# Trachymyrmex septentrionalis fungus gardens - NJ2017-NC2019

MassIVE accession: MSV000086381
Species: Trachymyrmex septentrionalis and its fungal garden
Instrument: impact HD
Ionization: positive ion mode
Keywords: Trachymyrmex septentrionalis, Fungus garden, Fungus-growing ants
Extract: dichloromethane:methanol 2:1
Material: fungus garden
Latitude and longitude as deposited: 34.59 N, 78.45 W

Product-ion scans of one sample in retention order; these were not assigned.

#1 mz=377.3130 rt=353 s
{109.0725, 16}, {135.0917, 13}, {157.0788, 100}, {158.0856, 12}, {159.0947, 66}, {197.1160, 13}, {211.1321, 14}, {251.1650, 16}, {253.1807, 13}, {377.3115, 51}

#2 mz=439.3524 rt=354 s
{109.0742, 19}, {121.0752, 27}, {133.0767, 20}, {135.0926, 19}, {147.0935, 22}, {149.1102, 23}, {189.1449, 50}, {191.1605, 58}, {203.1614, 100}, {204.1641, 21}

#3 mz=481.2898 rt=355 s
{149.0328, 1}, {355.2160, 46}, {356.2196, 12}, {357.2216, 2}, {373.2261, 2}, {463.2699, 1}, {479.3123, 2}, {479.3450, 1}, {481.2889, 100}

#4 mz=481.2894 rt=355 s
{149.0355, 1}, {355.2164, 48}, {356.2199, 13}, {357.2221, 2}, {373.2292, 2}, {374.2302, 1}, {479.3079, 1}, {481.2893, 100}

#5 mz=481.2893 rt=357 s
{109.0744, 1}, {355.2167, 48}, {356.2194, 14}, {357.2204, 2}, {373.2279, 2}, {479.3436, 1}, {481.2892, 100}

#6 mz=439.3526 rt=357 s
{121.0750, 20}, {133.0770, 19}, {135.0926, 20}, {147.0940, 18}, {149.1109, 19}, {189.1451, 44}, {191.1604, 59}, {203.1616, 100}, {204.1657, 19}, {205.1766, 27}

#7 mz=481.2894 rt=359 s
{153.0678, 1}, {168.0419, 1}, {355.2160, 50}, {356.2196, 14}, {357.2259, 2}, {373.2285, 3}, {479.2781, 1}, {479.3101, 1}, {479.3423, 2}, {481.2888, 100}

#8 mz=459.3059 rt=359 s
{107.0586, 5}, {135.0921, 6}, {147.0937, 4}, {149.1100, 22}, {163.1270, 5}, {191.0868, 8}, {219.1936, 6}, {231.1222, 4}, {315.2221, 15}, {457.3447, 100}

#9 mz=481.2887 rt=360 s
{133.0607, 3}, {149.0725, 3}, {168.0440, 5}, {355.2166, 61}, {356.2216, 17}, {357.2382, 5}, {478.3311, 10}, {479.2739, 10}, {479.3394, 10}, {481.2883, 100}

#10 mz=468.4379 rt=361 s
{102.0633, 13}, {311.2850, 58}, {312.2874, 12}, {328.3108, 13}, {329.3144, 5}, {368.3449, 100}, {369.3487, 31}, {370.3521, 6}, {465.3304, 6}, {468.4358, 44}

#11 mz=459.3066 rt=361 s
{107.0588, 4}, {121.0753, 5}, {133.0764, 4}, {149.1107, 3}, {175.1275, 4}, {421.3430, 19}, {422.3439, 6}, {439.3491, 5}, {456.3486, 10}, {457.3454, 100}

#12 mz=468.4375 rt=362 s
{81.0392, 5}, {102.0634, 17}, {311.2832, 73}, {312.2870, 13}, {328.3108, 13}, {368.3452, 100}, {369.3484, 28}, {370.3551, 4}, {453.3358, 4}, {468.4349, 60}

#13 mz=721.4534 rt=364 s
{184.0538, 9}, {321.2298, 3}, {423.1912, 10}, {533.3423, 10}, {534.3419, 3}, {547.3595, 9}, {548.3626, 2}, {718.4668, 4}, {719.4419, 15}, {721.4528, 100}

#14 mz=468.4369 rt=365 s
{85.0351, 4}, {102.0634, 14}, {109.0747, 7}, {311.2843, 71}, {312.2870, 24}, {328.3118, 17}, {368.3439, 100}, {369.3472, 34}, {370.3412, 4}, {468.4359, 55}

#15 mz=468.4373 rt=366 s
{102.0640, 12}, {123.0889, 5}, {311.2847, 74}, {312.2873, 14}, {328.3100, 25}, {329.3129, 7}, {368.3445, 100}, {369.3473, 25}, {466.3336, 4}, {468.4374, 52}

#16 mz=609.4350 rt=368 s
{145.0779, 10}, {157.0788, 17}, {159.0949, 18}, {175.0920, 11}, {253.1825, 10}, {383.3597, 19}, {393.3456, 100}, {394.3482, 24}, {411.3569, 87}, {412.3616, 30}

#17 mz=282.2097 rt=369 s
{106.0374, 2}, {134.0720, 84}, {135.0752, 7}, {170.0753, 2}, {210.1110, 7}, {211.1181, 11}, {212.1222, 1}, {224.1275, 1}, {282.2094, 100}

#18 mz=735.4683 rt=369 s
{184.0540, 91}, {185.0571, 7}, {211.0784, 5}, {295.1366, 5}, {411.3579, 5}, {437.2104, 7}, {547.3578, 13}, {556.4573, 10}, {733.4526, 14}, {735.4680, 100}

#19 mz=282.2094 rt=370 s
{106.0371, 2}, {134.0721, 84}, {135.0749, 4}, {170.0757, 1}, {210.1104, 10}, {211.1203, 9}, {212.1214, 3}, {224.1294, 1}, {282.2094, 100}

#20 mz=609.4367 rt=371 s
{159.0947, 15}, {171.0956, 11}, {184.0521, 13}, {253.1775, 13}, {393.3451, 100}, {394.3472, 18}, {411.3576, 79}, {412.3606, 23}, {429.3671, 12}, {607.2563, 26}

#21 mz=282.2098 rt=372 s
{106.0368, 2}, {119.0483, 2}, {134.0717, 77}, {135.0767, 7}, {136.0779, 1}, {170.0725, 1}, {210.1101, 10}, {211.1177, 12}, {212.1259, 2}, {282.2095, 100}

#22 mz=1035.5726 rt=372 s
{259.1537, 38}, {260.1580, 13}, {489.2047, 17}, {561.2634, 22}, {969.5792, 41}, {970.5793, 34}, {1002.5723, 75}, {1003.5789, 46}, {1004.5760, 16}, {1035.5728, 100}

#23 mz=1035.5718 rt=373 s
{259.1550, 31}, {489.2058, 17}, {561.2663, 23}, {693.3638, 12}, {694.3663, 13}, {969.5745, 39}, {970.5762, 27}, {1002.5713, 63}, {1003.5783, 40}, {1035.5702, 100}

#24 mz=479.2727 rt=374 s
{95.0550, 2}, {133.0774, 2}, {203.0883, 3}, {275.2642, 2}, {289.0970, 2}, {355.2158, 25}, {356.2233, 5}, {439.3156, 2}, {477.3293, 16}, {479.2726, 100}

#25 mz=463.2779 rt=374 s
{133.0779, 2}, {149.1097, 1}, {159.0963, 1}, {165.0695, 1}, {173.0762, 1}, {355.2172, 35}, {356.2198, 10}, {357.2197, 1}, {427.3569, 1}, {463.2771, 100}

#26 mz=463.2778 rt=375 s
{105.0420, 1}, {131.0216, 1}, {135.0925, 1}, {145.0783, 1}, {201.1471, 1}, {355.2159, 41}, {356.2195, 10}, {357.2285, 1}, {373.2245, 2}, {463.2775, 100}

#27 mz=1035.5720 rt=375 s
{259.1554, 32}, {260.1580, 18}, {489.2059, 19}, {561.2667, 21}, {969.5724, 43}, {970.5777, 34}, {1002.5697, 76}, {1003.5767, 44}, {1004.5803, 21}, {1035.5731, 100}

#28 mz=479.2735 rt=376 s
{95.0563, 7}, {135.0899, 3}, {201.1469, 4}, {205.0630, 3}, {291.1908, 6}, {309.1974, 4}, {355.2168, 22}, {356.2177, 10}, {477.3284, 42}, {479.2742, 100}

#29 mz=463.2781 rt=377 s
{131.0219, 1}, {147.0928, 1}, {159.0989, 1}, {227.1607, 1}, {355.2162, 32}, {356.2206, 9}, {357.2197, 1}, {373.2270, 1}, {460.4084, 1}, {463.2767, 100}

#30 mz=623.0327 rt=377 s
{393.9632, 19}, {413.9699, 13}, {415.9670, 13}, {455.9832, 16}, {475.9899, 18}, {477.9854, 34}, {540.0035, 93}, {541.0070, 10}, {558.0157, 30}, {623.0314, 100}

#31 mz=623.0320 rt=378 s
{331.9442, 10}, {393.9635, 20}, {413.9704, 12}, {415.9672, 14}, {455.9846, 15}, {475.9891, 20}, {477.9854, 34}, {540.0043, 89}, {558.0156, 30}, {623.0321, 100}

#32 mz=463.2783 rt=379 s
{95.0566, 7}, {107.0571, 7}, {109.0737, 11}, {159.0956, 9}, {168.0476, 12}, {355.2157, 28}, {357.2324, 15}, {460.4045, 9}, {461.3213, 7}, {463.2764, 100}

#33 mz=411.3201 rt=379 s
{95.0555, 15}, {107.0583, 21}, {109.0744, 13}, {119.0592, 14}, {145.0784, 18}, {173.0759, 100}, {174.0801, 18}, {175.0911, 36}, {191.0883, 89}, {215.1259, 15}

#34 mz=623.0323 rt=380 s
{331.9432, 10}, {393.9647, 18}, {413.9723, 12}, {415.9657, 11}, {455.9832, 15}, {475.9885, 20}, {477.9839, 34}, {540.0036, 91}, {558.0162, 29}, {623.0322, 100}

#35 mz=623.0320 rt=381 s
{393.9640, 22}, {413.9709, 12}, {415.9663, 15}, {455.9828, 16}, {475.9900, 18}, {477.9854, 33}, {540.0046, 94}, {541.0067, 12}, {558.0144, 33}, {623.0318, 100}

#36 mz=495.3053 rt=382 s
{163.1304, 2}, {194.1057, 2}, {291.1819, 2}, {355.2159, 35}, {356.2184, 9}, {451.3192, 2}, {452.3184, 2}, {493.3274, 5}, {493.3815, 4}, {495.3052, 100}

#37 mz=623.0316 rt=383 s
{393.9647, 25}, {413.9711, 13}, {415.9670, 12}, {455.9831, 23}, {475.9906, 23}, {477.9856, 37}, {540.0042, 94}, {541.0063, 12}, {558.0154, 35}, {623.0315, 100}

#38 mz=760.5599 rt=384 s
{138.0674, 38}, {184.0538, 100}, {272.2461, 33}, {273.2060, 17}, {274.2413, 20}, {275.2250, 21}, {290.2362, 21}, {429.3669, 30}, {603.5342, 47}, {604.5380, 18}

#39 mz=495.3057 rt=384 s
{95.0561, 2}, {291.1823, 7}, {292.1873, 2}, {309.1964, 2}, {355.2163, 34}, {356.2199, 9}, {373.2246, 2}, {451.3087, 2}, {493.3206, 5}, {495.3044, 100}

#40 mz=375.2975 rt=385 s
{157.0795, 47}, {195.0977, 22}, {209.1154, 27}, {221.1160, 16}, {223.1314, 26}, {235.1338, 56}, {249.1496, 56}, {250.1563, 71}, {251.1644, 42}, {375.2963, 100}

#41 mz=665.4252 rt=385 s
{184.0565, 5}, {197.0609, 6}, {409.1752, 11}, {477.3163, 7}, {491.3296, 8}, {505.3465, 6}, {662.4632, 5}, {663.4147, 16}, {663.4727, 11}, {665.4250, 100}

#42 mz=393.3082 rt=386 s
{157.0794, 75}, {195.0980, 44}, {209.1145, 44}, {223.1317, 42}, {235.1325, 66}, {249.1491, 100}, {250.1563, 82}, {251.1632, 63}, {375.2974, 87}, {376.3025, 27}

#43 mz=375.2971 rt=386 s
{157.0788, 60}, {195.0999, 31}, {209.1149, 55}, {211.1319, 24}, {223.1313, 37}, {235.1332, 67}, {249.1486, 77}, {250.1570, 98}, {251.1650, 58}, {375.2971, 100}

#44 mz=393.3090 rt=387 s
{157.0795, 75}, {195.0984, 31}, {209.1153, 46}, {221.1159, 29}, {223.1316, 38}, {235.1322, 68}, {249.1492, 99}, {250.1569, 86}, {251.1633, 63}, {375.2964, 100}

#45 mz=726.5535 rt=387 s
{184.0541, 88}, {245.2120, 27}, {257.2129, 50}, {259.1550, 100}, {260.1584, 26}, {274.2391, 95}, {275.2234, 59}, {292.2537, 26}, {528.4731, 38}, {546.4850, 35}

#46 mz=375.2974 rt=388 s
{157.0792, 59}, {195.0968, 31}, {207.0994, 22}, {209.1162, 30}, {234.1261, 24}, {235.1324, 58}, {249.1496, 100}, {250.1561, 75}, {251.1633, 51}, {375.2968, 97}

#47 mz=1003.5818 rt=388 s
{259.1551, 34}, {260.1614, 16}, {529.2733, 20}, {694.3677, 20}, {937.5856, 29}, {938.5877, 22}, {939.5917, 15}, {970.5856, 86}, {971.5834, 51}, {1003.5781, 100}

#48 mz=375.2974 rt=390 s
{157.0786, 100}, {159.0939, 48}, {195.1003, 17}, {197.1133, 17}, {209.1152, 27}, {223.1286, 22}, {235.1313, 20}, {250.1573, 38}, {251.1647, 23}, {375.2961, 41}

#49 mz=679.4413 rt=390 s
{184.0547, 7}, {211.0758, 4}, {423.1938, 9}, {424.1970, 3}, {491.3304, 7}, {492.3341, 4}, {505.3448, 10}, {676.4811, 4}, {677.4290, 14}, {679.4404, 100}

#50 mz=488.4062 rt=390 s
{105.0418, 100}, {107.0562, 6}, {109.0730, 12}, {122.0697, 18}, {123.0900, 6}, {175.1270, 7}, {471.3844, 8}, {485.3681, 24}, {486.3630, 12}, {488.4084, 12}

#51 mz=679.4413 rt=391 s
{184.0535, 7}, {211.0769, 4}, {423.1928, 10}, {491.3316, 8}, {492.3369, 3}, {505.3486, 11}, {506.3559, 3}, {676.4873, 3}, {677.4365, 9}, {679.4400, 100}

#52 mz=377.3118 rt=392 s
{149.1092, 9}, {157.0791, 100}, {158.0828, 11}, {159.0950, 66}, {160.0985, 8}, {171.0955, 8}, {195.0986, 8}, {251.1635, 13}, {252.1723, 10}, {377.3118, 84}

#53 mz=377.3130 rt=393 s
{149.1094, 13}, {157.0793, 100}, {158.0825, 12}, {159.0949, 49}, {171.0959, 8}, {183.0962, 10}, {251.1624, 8}, {252.1736, 8}, {253.1820, 7}, {377.3121, 62}

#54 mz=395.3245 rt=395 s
{157.0793, 72}, {159.0954, 49}, {171.0959, 54}, {197.1140, 62}, {199.1310, 79}, {211.1300, 100}, {223.1316, 51}, {251.1645, 67}, {253.1806, 68}, {377.3117, 65}

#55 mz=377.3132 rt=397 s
{81.0390, 12}, {121.0744, 9}, {135.0947, 9}, {142.0550, 9}, {149.1114, 10}, {157.0790, 100}, {158.0823, 15}, {159.0947, 51}, {252.1749, 11}, {377.3138, 51}

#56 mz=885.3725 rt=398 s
{119.0594, 56}, {441.3686, 70}, {442.3712, 31}, {649.2115, 28}, {689.2449, 31}, {767.2932, 60}, {768.2963, 28}, {807.3255, 39}, {808.3284, 19}, {885.3731, 100}

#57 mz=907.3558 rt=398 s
{259.1531, 2}, {427.3434, 1}, {441.3691, 19}, {442.3730, 6}, {443.3752, 1}, {575.2661, 2}, {903.5955, 4}, {904.5706, 4}, {905.6121, 5}, {907.3538, 100}

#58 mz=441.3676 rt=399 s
{109.0739, 8}, {121.0748, 8}, {133.0768, 8}, {135.0922, 10}, {149.0736, 15}, {189.1447, 9}, {233.1745, 11}, {287.2256, 20}, {439.3521, 100}, {441.3677, 81}

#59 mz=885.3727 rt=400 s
{119.0593, 62}, {575.2636, 40}, {649.2098, 28}, {689.2458, 35}, {690.2485, 13}, {767.2924, 60}, {768.2964, 32}, {807.3266, 35}, {808.3266, 23}, {885.3740, 100}

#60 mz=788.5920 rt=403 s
{138.0675, 100}, {184.0544, 53}, {257.2130, 33}, {273.2083, 31}, {274.2409, 31}, {290.2359, 71}, {300.2795, 97}, {308.2480, 42}, {574.5186, 35}, {608.5238, 34}

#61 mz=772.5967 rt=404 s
{184.0540, 36}, {247.2273, 23}, {257.2130, 25}, {274.2406, 39}, {275.2250, 64}, {292.2531, 57}, {300.2790, 100}, {574.5198, 58}, {575.5249, 25}, {592.5283, 35}

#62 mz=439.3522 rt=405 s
{121.0743, 6}, {145.0766, 6}, {189.1441, 6}, {191.1620, 7}, {205.1411, 5}, {233.1379, 6}, {301.2082, 5}, {421.3404, 6}, {437.1890, 7}, {439.3507, 100}

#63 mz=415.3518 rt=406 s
{95.0564, 14}, {135.0936, 12}, {147.0933, 14}, {157.0791, 14}, {159.0949, 19}, {175.0923, 20}, {379.3283, 13}, {397.3380, 30}, {413.2596, 17}, {415.3508, 100}

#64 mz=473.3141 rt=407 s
{106.0226, 12}, {249.0533, 29}, {250.0571, 3}, {305.1193, 59}, {306.1222, 14}, {361.1849, 100}, {362.1895, 29}, {363.1913, 3}, {417.2480, 16}, {418.2529, 6}

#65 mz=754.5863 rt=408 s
{245.2122, 42}, {257.2134, 59}, {274.2399, 100}, {275.2245, 90}, {276.2289, 28}, {292.2505, 36}, {300.2783, 23}, {556.5097, 53}, {558.5175, 20}, {574.5185, 47}

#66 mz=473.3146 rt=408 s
{88.0086, 6}, {105.0408, 6}, {106.0222, 31}, {249.0538, 38}, {305.1201, 70}, {306.1244, 16}, {361.1852, 100}, {362.1898, 24}, {417.2482, 14}, {418.2552, 6}

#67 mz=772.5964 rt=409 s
{138.0677, 52}, {184.0538, 80}, {257.2151, 20}, {274.2397, 36}, {275.2234, 46}, {290.2372, 31}, {292.2517, 65}, {300.2792, 100}, {574.5184, 50}, {592.5276, 36}

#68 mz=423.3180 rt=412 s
{81.0395, 4}, {83.0536, 4}, {95.0570, 5}, {135.0914, 5}, {149.1093, 4}, {161.1120, 4}, {185.1162, 4}, {408.3170, 3}, {421.2151, 5}, {423.3175, 100}

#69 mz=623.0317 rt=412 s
{393.9637, 19}, {413.9715, 13}, {415.9665, 13}, {455.9838, 18}, {475.9906, 18}, {477.9859, 34}, {540.0049, 90}, {541.0082, 11}, {558.0144, 28}, {623.0315, 100}

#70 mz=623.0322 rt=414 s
{331.9451, 10}, {393.9635, 18}, {413.9709, 10}, {415.9666, 12}, {455.9832, 16}, {475.9888, 15}, {477.9850, 34}, {540.0040, 88}, {558.0148, 27}, {623.0319, 100}

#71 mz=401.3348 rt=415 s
{93.0393, 13}, {95.0560, 14}, {107.0584, 18}, {109.0752, 13}, {135.0929, 100}, {149.1091, 31}, {163.1259, 15}, {275.2593, 48}, {399.3737, 21}, {401.3350, 55}

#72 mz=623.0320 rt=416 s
{331.9446, 12}, {393.9647, 21}, {413.9712, 12}, {415.9659, 11}, {455.9834, 14}, {475.9897, 17}, {477.9855, 31}, {540.0048, 85}, {558.0150, 28}, {623.0311, 100}

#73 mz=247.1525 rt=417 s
{83.0304, 4}, {107.0330, 7}, {108.0346, 5}, {124.0614, 100}, {125.0647, 9}, {148.0646, 37}, {149.0648, 6}, {165.0924, 15}, {189.0948, 4}

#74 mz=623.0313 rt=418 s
{331.9443, 12}, {393.9638, 20}, {413.9709, 13}, {415.9679, 13}, {455.9829, 18}, {475.9885, 22}, {477.9854, 36}, {540.0038, 91}, {558.0137, 30}, {623.0314, 100}

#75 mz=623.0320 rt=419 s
{331.9432, 10}, {393.9638, 17}, {413.9715, 11}, {415.9666, 11}, {455.9837, 16}, {475.9899, 18}, {477.9861, 29}, {540.0035, 82}, {558.0143, 27}, {623.0315, 100}

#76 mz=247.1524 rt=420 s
{66.0000, 3}, {83.0292, 3}, {107.0322, 11}, {124.0608, 100}, {125.0553, 3}, {125.0694, 3}, {148.0640, 37}, {165.0921, 11}, {189.0899, 3}

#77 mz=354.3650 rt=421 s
{88.0473, 2}, {100.0465, 1}, {102.0635, 2}, {116.0802, 1}, {130.0988, 1}, {158.1323, 1}, {284.2827, 43}, {285.2852, 6}, {286.2912, 2}, {354.3647, 100}

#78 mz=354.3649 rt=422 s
{71.0527, 1}, {88.0454, 2}, {102.0631, 1}, {116.0807, 1}, {158.1336, 2}, {172.1492, 1}, {284.2835, 37}, {285.2885, 5}, {352.3477, 1}, {354.3651, 100}

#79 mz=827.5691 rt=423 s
{135.0558, 2}, {319.2137, 7}, {531.3277, 12}, {532.3283, 6}, {533.3336, 3}, {653.4772, 5}, {654.4784, 3}, {824.5737, 6}, {825.5692, 9}, {827.5673, 100}

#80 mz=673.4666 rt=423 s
{179.0474, 13}, {209.0992, 14}, {221.0983, 8}, {235.1154, 74}, {277.1276, 15}, {319.2150, 14}, {347.2116, 25}, {348.2136, 15}, {349.2238, 10}, {671.4907, 100}

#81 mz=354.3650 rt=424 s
{83.0555, 1}, {88.0446, 3}, {102.0625, 2}, {144.1167, 1}, {149.1110, 1}, {158.1302, 2}, {214.2047, 1}, {284.2838, 39}, {285.2858, 8}, {354.3641, 100}

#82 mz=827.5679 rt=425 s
{184.0551, 3}, {319.2134, 6}, {531.3278, 17}, {532.3289, 5}, {653.4736, 6}, {654.4816, 3}, {824.5737, 5}, {825.5590, 9}, {825.5984, 9}, {827.5677, 100}

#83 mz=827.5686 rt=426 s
{184.0530, 5}, {319.2135, 6}, {531.3278, 16}, {532.3292, 4}, {533.3457, 3}, {653.4811, 6}, {655.4949, 4}, {824.5716, 4}, {825.5745, 10}, {827.5701, 100}

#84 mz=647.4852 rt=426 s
{177.0354, 9}, {319.1386, 5}, {331.2149, 10}, {335.2113, 15}, {349.2292, 6}, {391.2402, 7}, {515.3335, 21}, {543.3630, 6}, {645.4700, 25}, {647.4841, 100}

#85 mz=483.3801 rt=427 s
{109.0732, 11}, {135.0927, 14}, {149.0733, 15}, {177.1445, 8}, {189.1458, 8}, {191.1603, 10}, {208.1889, 7}, {233.1739, 16}, {287.2248, 23}, {483.3799, 100}

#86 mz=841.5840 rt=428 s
{319.2134, 5}, {545.3436, 14}, {546.3475, 5}, {547.3516, 4}, {653.4697, 5}, {654.4819, 2}, {671.4783, 3}, {838.6014, 2}, {839.5672, 10}, {841.5824, 100}

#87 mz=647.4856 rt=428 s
{177.0341, 7}, {331.2159, 6}, {335.2161, 5}, {349.2254, 5}, {391.2379, 8}, {515.3317, 17}, {516.3337, 6}, {644.4609, 6}, {645.4717, 24}, {647.4856, 100}

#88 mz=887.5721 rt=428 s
{515.2407, 7}, {575.2623, 21}, {576.2679, 11}, {593.2721, 4}, {827.5637, 5}, {828.5507, 4}, {883.6172, 4}, {884.6227, 5}, {885.5565, 100}, {887.5718, 66}

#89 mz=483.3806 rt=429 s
{95.0562, 13}, {135.0931, 15}, {149.0730, 13}, {177.1430, 16}, {180.1546, 17}, {189.1447, 13}, {233.1733, 11}, {277.1648, 12}, {287.2239, 23}, {483.3795, 100}

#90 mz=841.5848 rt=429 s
{184.0540, 3}, {319.2151, 5}, {545.3453, 10}, {546.3548, 3}, {547.3494, 3}, {653.4785, 4}, {655.5013, 3}, {839.5697, 10}, {839.6342, 3}, {841.5841, 100}

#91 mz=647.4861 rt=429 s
{177.0333, 4}, {335.2076, 14}, {336.2111, 5}, {391.2054, 4}, {391.2363, 8}, {515.3326, 8}, {644.4534, 9}, {645.4652, 22}, {645.5437, 5}, {647.4853, 100}

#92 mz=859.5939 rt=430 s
{184.0533, 3}, {335.2092, 3}, {547.3589, 8}, {561.3362, 6}, {731.4874, 4}, {855.5996, 4}, {856.5588, 7}, {856.6105, 8}, {857.5959, 28}, {859.5925, 100}

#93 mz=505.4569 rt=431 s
{109.0749, 7}, {123.0921, 7}, {430.3622, 8}, {502.3920, 12}, {502.4406, 9}, {503.2199, 5}, {503.2870, 6}, {503.3297, 8}, {503.4409, 62}, {505.4558, 100}

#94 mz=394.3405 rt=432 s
{83.0546, 1}, {107.0582, 1}, {123.0900, 2}, {134.0728, 13}, {137.1068, 1}, {159.0986, 1}, {173.1132, 1}, {322.2445, 3}, {323.2486, 4}, {394.3394, 100}

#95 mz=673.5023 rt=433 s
{173.0771, 2}, {235.1136, 2}, {319.2162, 8}, {375.2407, 3}, {376.2509, 4}, {377.2618, 3}, {670.4532, 2}, {670.5071, 3}, {671.4985, 10}, {673.5016, 100}

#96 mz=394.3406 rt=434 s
{109.0721, 1}, {134.0723, 12}, {135.0750, 1}, {147.0927, 1}, {268.1721, 1}, {282.2098, 1}, {322.2417, 2}, {323.2511, 2}, {324.2545, 1}, {394.3400, 100}

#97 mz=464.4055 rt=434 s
{109.0728, 11}, {135.0922, 12}, {189.1433, 20}, {217.1752, 11}, {226.1643, 14}, {422.4301, 14}, {436.4118, 37}, {446.3936, 41}, {449.4803, 13}, {464.4059, 100}

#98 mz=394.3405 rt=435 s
{95.0573, 1}, {109.0737, 1}, {134.0721, 13}, {135.0746, 1}, {145.0768, 1}, {268.1724, 1}, {322.2436, 2}, {323.2495, 3}, {324.2520, 1}, {394.3402, 100}

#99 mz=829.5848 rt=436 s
{184.0569, 2}, {319.2125, 3}, {321.2300, 2}, {531.3313, 5}, {533.3419, 7}, {655.4879, 7}, {656.4996, 3}, {826.5861, 3}, {827.5938, 9}, {829.5827, 100}

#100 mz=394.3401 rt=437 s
{95.0547, 1}, {97.0727, 1}, {109.0742, 1}, {134.0725, 13}, {135.0760, 1}, {147.0954, 1}, {268.1700, 1}, {322.2423, 3}, {323.2516, 3}, {394.3403, 100}
